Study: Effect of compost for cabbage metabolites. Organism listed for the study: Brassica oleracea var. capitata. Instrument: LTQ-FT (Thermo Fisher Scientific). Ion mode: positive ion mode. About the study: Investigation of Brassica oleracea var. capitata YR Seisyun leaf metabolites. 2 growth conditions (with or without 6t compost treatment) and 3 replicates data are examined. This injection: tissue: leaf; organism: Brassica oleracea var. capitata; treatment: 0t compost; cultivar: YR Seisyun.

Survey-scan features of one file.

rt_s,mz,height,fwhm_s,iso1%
283,235.180,1.3e5,13,20
285,376.038,4.7e4,48,18
310,235.180,1.2e5,15,20
339,311.995,6.3e4,39,18
356,309.997,1.4e5,24,-
356,235.180,1.4e5,13,-
370,235.182,8.0e5,10,-
370,609.269,1.7e5,10,-
370,378.035,8.6e4,50,-
370,376.041,7.0e4,14,-
370,378.045,5.4e4,10,-
375,325.118,2.5e5,6,-
375,325.121,9.7e4,6,-
375,384.150,7.0e4,8,-
375,427.094,5.0e4,4,-
376,381.079,1.9e5,8,-
377,203.150,6.1e4,8,-
377,1189.433,4.3e4,6,-
379,380.032,5.3e4,15,-
383,276.119,3.6e5,7,-
383,494.153,1.8e5,29,23
383,382.082,6.2e4,14,-
383,276.114,5.5e4,7,-
383,381.069,4.8e4,9,-
383,446.186,4.3e4,10,-
383,475.176,4.3e4,12,-
385,618.235,2.9e5,7,22
385,276.116,9.3e4,9,-
385,458.181,6.9e4,6,-
385,458.173,5.4e4,6,-
385,432.170,5.3e4,6,-
385,724.198,5.2e4,20,-
386,458.186,4.2e5,9,23
386,685.239,1.3e5,9,-
386,543.132,7.6e4,10,-
386,343.123,7.1e4,8,-
386,487.165,7.1e4,8,-
386,157.097,4.8e4,8,-
386,652.229,4.6e4,8,-
386,1027.355,4.3e4,8,-
388,490.176,4.9e5,9,14
388,522.202,1.1e5,9,-
388,490.170,7.0e4,8,-
388,490.161,6.5e4,12,-
388,832.292,5.4e4,11,-
389,360.150,7.6e5,18,13
389,702.266,4.2e5,16,22
389,1044.382,1.7e5,14,38
389,360.146,1.1e5,18,-
389,360.141,9.8e4,16,13
389,503.208,8.7e4,11,-
389,1386.497,7.0e4,8,52
391,378.035,2.3e5,23,-
391,1065.311,7.2e4,16,-
391,1188.424,5.3e4,7,-
391,432.171,4.2e4,11,-
391,783.216,4.1e4,18,-
393,504.192,4.9e5,8,22
393,381.079,4.1e5,18,13
393,264.071,3.2e5,12,14
393,723.195,2.2e5,20,-
393,489.192,8.9e4,18,18
393,264.070,6.1e4,15,-
393,606.187,5.4e4,11,-
393,264.066,5.3e4,11,-
393,836.270,4.4e4,18,-
394,677.180,8.4e4,8,-
394,623.214,7.9e4,9,-
394,644.143,6.8e4,8,-
394,264.074,4.2e4,9,-
397,381.080,2.7e5,9,20
397,263.015,6.4e4,16,-
397,242.086,4.8e4,6,-
399,380.032,7.3e4,12,19
399,377.041,5.4e4,20,-
400,522.202,1.2e5,10,20
400,543.132,7.1e4,10,-
402,1139.651,5.1e4,19,56
402,811.418,4.4e4,15,-
403,378.035,2.5e5,24,-
405,263.016,1.6e5,12,-
406,242.087,1.5e5,12,-
406,1118.721,4.4e4,17,67
411,424.040,1.3e6,7,-
411,441.066,6.1e5,7,-
413,438.055,1.7e5,6,-
415,541.118,1.2e6,7,-
415,308.091,7.4e5,7,-
415,308.088,2.1e5,7,-
415,342.139,1.9e5,7,-
415,308.085,1.7e5,6,-
415,249.125,1.1e5,6,-
415,1495.848,6.7e4,9,-
417,159.111,8.0e4,7,-
417,263.088,7.7e4,7,-
417,249.123,7.3e4,7,-
448,360.150,5.4e4,45,-
466,379.038,4.1e4,55,-
480,210.061,1.0e5,14,-
485,235.180,1.5e5,119,-
487,437.972,4.8e4,44,-
489,210.061,1.2e5,23,-
491,402.087,5.0e4,37,-
493,380.032,8.0e4,99,-
514,380.032,8.3e4,122,21
527,441.066,4.4e4,45,-
535,1119.724,5.6e4,172,-
539,379.038,4.2e4,75,-
603,308.088,3.3e5,8,-
603,308.085,2.5e5,7,-
605,377.068,1.8e5,7,-
610,402.086,5.6e4,6,27
615,210.061,2.4e5,15,6
617,402.087,1.1e5,11,13
617,437.972,9.4e4,15,-
618,438.980,6.3e4,13,-
646,235.180,1.4e5,53,-
646,332.134,5.2e4,15,-
654,377.041,5.1e4,296,-
676,613.158,7.8e4,19,14
676,307.081,4.1e4,19,22
679,307.083,1.5e5,16,19
691,469.353,4.4e4,81,46
715,235.180,1.5e5,54,-
722,132.102,5.6e4,11,-
724,173.127,8.4e4,11,-
724,173.129,7.2e4,15,-
724,609.270,6.1e4,271,-
726,173.128,4.8e5,11,-
726,173.126,1.0e5,11,-
726,132.102,6.4e4,7,-
727,1232.790,4.6e4,17,99
729,263.142,2.9e5,15,7
729,263.140,7.3e4,13,27
729,263.138,5.6e4,11,-
733,313.121,1.0e5,5,-
733,377.041,4.4e4,9,22
749,173.129,2.0e5,9,18
751,609.256,7.8e4,419,-
751,173.127,5.5e4,9,-
753,173.128,3.0e5,12,12
753,173.126,6.4e4,7,-
770,323.069,1.4e5,7,-
770,645.130,7.2e4,9,-
770,377.041,5.2e4,77,-
773,206.102,4.4e4,7,-
776,342.140,7.1e4,8,-
788,540.612,4.2e4,121,80
824,325.139,1.9e5,9,14
827,469.353,4.9e4,114,-
849,380.032,9.5e4,259,6
851,328.088,8.0e4,12,-
854,310.077,4.6e4,12,-
858,235.180,1.9e5,127,-
870,506.186,1.3e5,11,16
878,166.086,3.0e5,10,-
878,311.142,6.9e4,7,-
878,207.109,4.7e4,7,-
881,207.113,4.9e5,10,14
881,630.141,1.2e5,10,18
881,207.110,8.5e4,8,-
881,207.114,6.6e4,10,-
881,471.102,6.0e4,6,-
881,166.084,5.5e4,10,-
881,166.085,5.2e4,8,-
882,207.112,3.9e5,12,17
882,166.086,2.4e5,8,-
886,659.913,5.2e4,7,-
889,471.103,2.8e5,12,19
891,482.089,2.2e5,12,16
891,385.106,1.5e5,12,18
902,536.197,5.1e4,11,-
907,220.118,5.5e4,8,-
911,810.398,4.1e4,135,-
913,354.076,4.8e4,17,12
913,354.070,4.4e4,11,14
915,354.078,2.7e5,9,12
915,377.041,6.0e4,103,-
916,318.154,4.9e4,8,-
925,810.916,1.7e5,406,-
927,540.612,4.3e4,140,-
939,609.280,4.8e5,591,29
950,235.180,2.3e5,99,-
965,1118.721,1.3e5,188,65
967,392.148,5.1e4,13,-
969,376.029,5.9e4,564,-
971,379.038,5.7e4,227,-
978,811.418,8.1e4,299,-
983,380.032,1.1e5,152,-
989,448.193,1.2e5,10,28
995,266.232,4.1e4,67,-
997,355.102,1.2e6,14,2
997,355.099,2.2e5,14,-
997,356.105,2.1e5,14,9
997,726.224,2.0e5,10,30
997,355.094,1.7e5,14,17
997,372.128,8.2e4,14,-
997,377.042,6.7e4,10,-
997,963.375,4.6e4,14,61
998,378.035,3.7e5,624,-
